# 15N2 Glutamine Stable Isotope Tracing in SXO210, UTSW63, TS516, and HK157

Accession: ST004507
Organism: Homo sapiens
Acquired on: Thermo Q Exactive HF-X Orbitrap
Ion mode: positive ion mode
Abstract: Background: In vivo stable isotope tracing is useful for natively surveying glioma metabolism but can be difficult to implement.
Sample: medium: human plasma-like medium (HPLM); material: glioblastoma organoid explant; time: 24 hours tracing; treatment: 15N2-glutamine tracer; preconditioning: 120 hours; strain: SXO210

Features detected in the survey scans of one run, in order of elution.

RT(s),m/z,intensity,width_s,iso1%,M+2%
518,88.039,6.4e4,12,-,-
518,252.143,5.5e4,32,-,-
518,86.071,3.2e4,12,-,-
520,177.086,7.1e4,32,-,-
520,194.084,6.9e4,6,-,-
520,398.849,5.1e4,22,-,-
520,160.060,4.7e4,22,-,-
520,155.081,4.6e4,13,-,-
520,200.164,4.3e4,9,-,-
520,215.094,4.3e4,14,-,-
520,222.013,4.3e4,6,-,-
520,244.932,3.5e4,13,-,-
521,124.087,4.9e5,13,-,-
521,489.112,8.0e4,12,-,-
521,127.123,4.4e4,7,-,-
521,377.227,4.2e4,16,-,-
521,231.096,4.1e4,12,-,-
521,204.123,3.8e4,10,-,-
521,262.150,3.2e4,21,-,-
522,346.019,6.0e4,7,-,-
522,143.081,4.6e4,44,-,-
522,158.081,4.0e4,13,-,-
522,123.080,3.9e4,8,-,-
523,353.025,6.8e5,9,10,-
523,217.081,3.7e5,8,-,-
523,375.007,1.0e5,15,-,-
523,255.036,9.8e4,10,-,-
523,276.118,8.4e4,9,-,-
523,390.981,7.4e4,10,-,-
523,189.086,5.8e4,10,-,-
523,166.086,4.2e4,31,-,-
523,227.974,3.6e4,16,-,-
523,335.036,3.4e4,14,-,-
524,372.069,3.7e5,12,19,-
524,368.999,2.1e5,10,-,-
524,497.069,8.4e4,12,-,-
524,239.062,7.7e4,7,-,-
524,661.079,4.7e4,7,-,-
524,328.080,4.7e4,8,-,-
524,266.123,4.3e4,21,-,-
